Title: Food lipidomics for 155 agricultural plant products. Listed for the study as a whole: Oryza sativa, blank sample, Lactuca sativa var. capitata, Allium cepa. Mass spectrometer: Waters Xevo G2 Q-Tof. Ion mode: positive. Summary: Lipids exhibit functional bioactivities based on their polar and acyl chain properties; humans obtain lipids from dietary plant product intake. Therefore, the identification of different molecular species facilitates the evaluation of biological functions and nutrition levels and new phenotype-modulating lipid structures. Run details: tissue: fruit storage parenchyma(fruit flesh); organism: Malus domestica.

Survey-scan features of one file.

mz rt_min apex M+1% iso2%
710.475 6.12 2.5e2 - -
690.504 6.12 3.0e2 - -
858.694 6.12 2.5e2 - -
715.502 6.13 6.8e2 - -
783.582 6.13 3.3e2 - -
207.162 6.13 2.1e2 - -
114.089 6.14 3.2e2 - -
760.600 6.14 3.0e2 - -
759.594 6.14 2.7e2 - -
427.369 6.14 6.0e2 - -
786.594 6.14 3.8e2 - -
636.609 6.14 3.3e2 - -
207.155 6.14 3.1e2 - -
167.034 6.15 4.9e2 - -
688.496 6.15 3.2e2 - -
450.356 6.15 3.0e2 - -
834.733 6.15 7.7e2 - -
829.648 6.15 5.2e2 - -
1028.755 6.15 4.9e2 - -
840.634 6.15 4.9e2 - -
199.170 6.15 4.8e2 - -
392.280 6.15 3.9e2 - -
759.561 6.15 2.7e2 - -
782.571 6.16 6.6e2 - -
814.638 6.16 5.0e2 - -
156.135 6.16 4.7e2 - -
401.290 6.16 2.8e2 - -
902.743 6.16 2.7e2 - -
125.108 6.16 6.0e2 - -
839.653 6.16 5.3e2 - -
279.162 6.16 4.3e2 - -
1027.736 6.16 5.9e2 - -
1027.751 6.17 4.2e2 - -
114.092 6.17 2.4e2 - -
854.633 6.17 2.3e2 - -
844.665 6.17 6.8e2 - -
169.130 6.17 6.0e2 - -
111.093 6.17 4.2e2 - -
712.480 6.17 2.5e2 - -
846.725 6.18 4.7e2 - -
906.735 6.18 4.3e2 - -
183.150 6.18 3.9e2 - -
427.376 6.18 3.2e2 - -
338.334 6.18 2.9e2 - -
834.728 6.18 6.9e2 - -
128.110 6.18 5.6e2 - -
865.664 6.18 2.2e2 - -
783.667 6.19 4.7e2 32 -
874.753 6.19 3.8e2 - -
680.662 6.19 2.8e2 - -
782.546 6.19 6.8e2 - -
874.732 6.19 4.2e2 - -
786.600 6.19 3.4e2 - -
690.500 6.19 4.7e2 - -
397.377 6.19 4.6e2 - -
1029.736 6.19 4.0e2 - -
874.713 6.19 3.4e2 - -
754.655 6.20 3.0e2 - -
725.619 6.20 2.0e2 - -
857.678 6.20 7.7e2 56 -
1054.754 6.20 6.1e2 - -
1027.744 6.20 4.5e2 - -
128.102 6.20 2.9e2 - -
902.737 6.20 2.4e2 - -
1053.780 6.21 4.7e2 - -
797.670 6.21 2.5e2 32 -
754.625 6.21 3.4e2 - -
279.155 6.21 2.9e2 - -
219.173 6.21 2.6e2 - -
449.337 6.21 2.3e2 - -
768.651 6.22 7.0e2 - -
840.656 6.22 4.6e2 - -
1051.821 6.22 3.4e2 - -
810.630 6.22 2.7e2 - -
155.119 6.22 2.6e2 - -
760.573 6.22 2.5e2 - -
784.580 6.22 2.4e2 - -
688.490 6.22 5.4e2 - -
139.117 6.22 3.7e2 - -
750.612 6.22 2.7e2 - -
147.939 6.22 5.5e2 - -
114.094 6.22 4.0e2 - -
171.152 6.23 4.9e2 - -
125.108 6.23 3.9e2 - -
688.506 6.23 3.0e2 - -
755.644 6.23 2.1e2 - -
859.731 6.23 3.9e2 - -
810.669 6.23 2.9e2 - -
807.672 6.24 4.1e2 - -
663.567 6.24 2.4e2 - -
783.561 6.24 6.1e2 - -
1074.809 6.24 5.7e2 - -
782.562 6.24 4.7e2 - -
865.638 6.24 2.5e2 - -
837.666 6.24 2.0e2 - -
786.588 6.25 3.9e2 - -
338.353 6.25 3.2e2 - -
810.643 6.25 2.1e2 - -
782.545 6.26 5.3e2 - -
129.106 6.26 4.4e2 - -
